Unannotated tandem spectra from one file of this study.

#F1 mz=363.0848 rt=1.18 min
m/z: 68.998; 99.924; 128.926; 130.982; 220.252
I(rel): 67; 74; 77; 69; 100

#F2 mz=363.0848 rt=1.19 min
m/z: 117.092; 158.977; 159.880; 194.808; 237.185; 271.147
I(rel): 44; 100; 45; 42; 46; 59

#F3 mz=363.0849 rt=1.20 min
m/z: 61.999; 99.924; 141.122; 202.927
I(rel): 93; 97; 96; 100

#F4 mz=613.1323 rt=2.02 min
m/z: 79.991; 158.185; 186.779; 220.252; 269.045; 587.318
I(rel): 4; 5; 6; 6; 100; 5

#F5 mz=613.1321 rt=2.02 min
m/z: 107.013; 117.033; 220.250; 225.056; 269.046; 325.237; 363.153; 417.414
I(rel): 18; 32; 20; 20; 100; 16; 21; 17

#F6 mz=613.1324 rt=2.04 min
m/z: 51.964; 56.153; 68.622; 84.663; 132.561; 146.572; 178.776; 199.341; 220.249; 269.045
I(rel): 10; 10; 11; 10; 9; 10; 10; 10; 15; 100

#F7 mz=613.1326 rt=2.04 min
m/z: 217.800; 220.259; 252.844; 269.046; 389.016; 451.107; 539.960
I(rel): 28; 45; 25; 100; 25; 23; 27

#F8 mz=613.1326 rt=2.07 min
m/z: 214.986; 240.242; 269.045; 304.274; 344.956; 577.158
I(rel): 100; 10; 43; 15; 10; 16

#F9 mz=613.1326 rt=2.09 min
m/z: 74.008; 220.264; 269.046; 273.335; 364.203; 389.851
I(rel): 19; 34; 100; 26; 26; 21

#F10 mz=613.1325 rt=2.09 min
m/z: 56.972; 58.958; 214.986; 269.044; 276.967; 304.297; 577.159
I(rel): 9; 9; 100; 19; 10; 15; 11

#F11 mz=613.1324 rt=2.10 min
m/z: 79.057; 90.905; 188.946; 220.268; 269.047; 384.972; 392.826; 471.900; 487.297
I(rel): 14; 13; 16; 23; 100; 14; 13; 14; 18

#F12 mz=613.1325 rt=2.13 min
m/z: 54.072; 126.842; 220.268; 251.257; 269.045; 386.222; 395.860; 461.508; 604.417
I(rel): 49; 57; 100; 58; 90; 55; 55; 63; 61

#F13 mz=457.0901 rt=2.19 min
m/z: 109.028; 153.018
I(rel): 7; 100

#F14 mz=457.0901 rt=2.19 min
m/z: 109.028; 124.015; 153.018; 220.257
I(rel): 100; 4; 42; 5

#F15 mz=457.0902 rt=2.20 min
m/z: 109.028; 153.018
I(rel): 5; 100

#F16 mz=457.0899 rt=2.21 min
m/z: 153.018
I(rel): 100

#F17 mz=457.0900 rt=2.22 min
m/z: 91.017; 108.020; 109.028; 111.007; 124.015; 153.018
I(rel): 5; 4; 100; 7; 7; 45

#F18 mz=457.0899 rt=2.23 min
m/z: 109.028; 153.018
I(rel): 4; 100

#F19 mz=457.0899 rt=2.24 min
m/z: 91.017; 108.020; 109.028; 111.007; 124.015; 153.018
I(rel): 5; 6; 100; 6; 6; 44

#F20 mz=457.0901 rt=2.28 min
m/z: 109.028; 153.018
I(rel): 18; 100

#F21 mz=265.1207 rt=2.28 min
m/z: 64.847; 68.998; 78.594; 112.984; 136.183; 169.329; 229.143
I(rel): 14; 16; 16; 29; 15; 15; 100

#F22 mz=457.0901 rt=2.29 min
m/z: 109.028; 153.018
I(rel): 20; 100

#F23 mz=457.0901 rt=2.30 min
m/z: 153.018
I(rel): 100

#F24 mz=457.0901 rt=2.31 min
m/z: 109.028; 153.018
I(rel): 19; 100

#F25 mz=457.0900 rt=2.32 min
m/z: 153.018
I(rel): 100

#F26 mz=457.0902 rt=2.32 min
m/z: 108.020; 109.028; 111.007; 153.018
I(rel): 7; 100; 7; 45

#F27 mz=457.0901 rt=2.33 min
m/z: 109.028; 153.018
I(rel): 21; 100

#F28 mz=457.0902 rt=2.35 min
m/z: 91.017; 109.028; 111.007; 153.018
I(rel): 4; 100; 4; 40

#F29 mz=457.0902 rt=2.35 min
m/z: 109.028; 153.018; 215.754
I(rel): 4; 100; 5

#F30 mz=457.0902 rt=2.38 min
m/z: 109.028; 153.018; 217.206
I(rel): 6; 100; 6

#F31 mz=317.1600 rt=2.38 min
m/z: 80.996; 99.007; 112.984; 136.909; 196.220; 220.268; 225.112; 243.123; 317.160
I(rel): 5; 42; 56; 7; 5; 10; 80; 100; 20

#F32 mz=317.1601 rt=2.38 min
m/z: 67.006; 99.007; 112.984; 163.112; 181.122; 199.132; 207.102; 225.112; 243.123; 255.305
I(rel): 7; 59; 47; 9; 25; 24; 24; 100; 57; 7

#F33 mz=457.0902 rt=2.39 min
m/z: 153.018; 215.752
I(rel): 100; 9

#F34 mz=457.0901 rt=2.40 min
m/z: 108.020; 109.028; 111.007; 124.015; 153.018; 217.195; 217.216
I(rel): 4; 100; 4; 6; 41; 4; 14

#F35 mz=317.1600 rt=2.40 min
m/z: 99.007; 112.984; 134.043; 136.908; 181.122; 217.181; 217.202; 225.112; 243.123; 317.159
I(rel): 38; 81; 9; 14; 8; 16; 12; 97; 100; 16

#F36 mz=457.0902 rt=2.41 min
m/z: 109.028; 153.018; 217.216
I(rel): 21; 100; 7

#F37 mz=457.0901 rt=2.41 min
m/z: 153.018; 215.756
I(rel): 100; 10

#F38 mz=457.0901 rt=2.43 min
m/z: 109.028; 111.007; 153.018; 220.274
I(rel): 100; 4; 42; 7

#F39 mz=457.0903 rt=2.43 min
m/z: 109.028; 153.018; 215.760
I(rel): 4; 100; 6

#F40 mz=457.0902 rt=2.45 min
m/z: 87.941; 108.020; 109.028; 124.015; 146.960; 153.018; 189.124; 220.268; 409.452
I(rel): 5; 5; 100; 5; 7; 52; 4; 5; 5

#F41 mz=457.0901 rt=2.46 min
m/z: 109.028; 153.018
I(rel): 24; 100

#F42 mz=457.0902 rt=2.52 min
m/z: 153.018; 215.758
I(rel): 100; 10

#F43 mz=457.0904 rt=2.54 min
m/z: 109.028; 123.132; 153.018; 217.219
I(rel): 100; 8; 50; 39

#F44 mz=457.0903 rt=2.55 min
m/z: 109.028; 153.018; 217.203
I(rel): 4; 100; 7

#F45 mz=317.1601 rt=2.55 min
m/z: 99.007; 112.984; 181.122; 199.133; 207.102; 225.113; 243.123; 317.161
I(rel): 38; 10; 9; 7; 7; 79; 100; 13

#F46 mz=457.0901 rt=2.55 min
m/z: 109.028; 153.018
I(rel): 19; 100

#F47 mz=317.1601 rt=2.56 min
m/z: 99.007; 112.984; 125.096; 163.112; 181.122; 199.133; 207.102; 225.113; 243.123
I(rel): 52; 5; 15; 11; 33; 36; 47; 100; 34

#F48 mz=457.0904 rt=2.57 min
m/z: 153.018; 174.955
I(rel): 100; 5

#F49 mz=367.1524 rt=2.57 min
m/z: 52.220; 84.156; 94.177; 110.296; 215.766; 304.281; 307.430; 364.615
I(rel): 12; 15; 18; 14; 100; 20; 15; 16

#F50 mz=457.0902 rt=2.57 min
m/z: 50.018; 109.028; 153.018; 213.129; 220.269
I(rel): 9; 100; 26; 11; 19

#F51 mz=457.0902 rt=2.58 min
m/z: 82.960; 109.028; 153.018; 174.955
I(rel): 4; 23; 100; 4

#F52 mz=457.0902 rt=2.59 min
m/z: 153.018; 220.275; 285.053
I(rel): 100; 7; 4

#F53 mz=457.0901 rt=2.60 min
m/z: 109.028; 153.018
I(rel): 19; 100

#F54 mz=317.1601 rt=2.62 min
m/z: 99.007; 112.984; 125.096; 163.112; 181.122; 199.133; 207.102; 215.763; 225.112; 243.124
I(rel): 47; 9; 11; 8; 28; 37; 47; 11; 100; 30

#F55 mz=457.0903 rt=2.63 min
m/z: 109.028; 153.018; 167.966; 174.955; 363.863; 374.783
I(rel): 17; 100; 4; 6; 4; 4

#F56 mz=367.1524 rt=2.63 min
m/z: 56.986; 61.072; 119.037; 220.276; 245.208
I(rel): 67; 63; 71; 100; 63

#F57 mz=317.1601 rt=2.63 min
m/z: 99.007; 112.984; 181.123; 199.133; 207.102; 215.760; 215.784; 225.113; 243.123; 317.160
I(rel): 39; 16; 15; 13; 16; 7; 6; 100; 87; 10

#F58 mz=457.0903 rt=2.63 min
m/z: 153.018; 174.955; 220.267
I(rel): 100; 5; 6

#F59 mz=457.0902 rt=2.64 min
m/z: 109.028; 144.006; 146.889; 153.018; 300.866
I(rel): 100; 13; 11; 58; 12

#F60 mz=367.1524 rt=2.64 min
m/z: 97.080; 214.022; 220.271; 235.247; 248.788; 260.765
I(rel): 56; 52; 100; 54; 63; 54
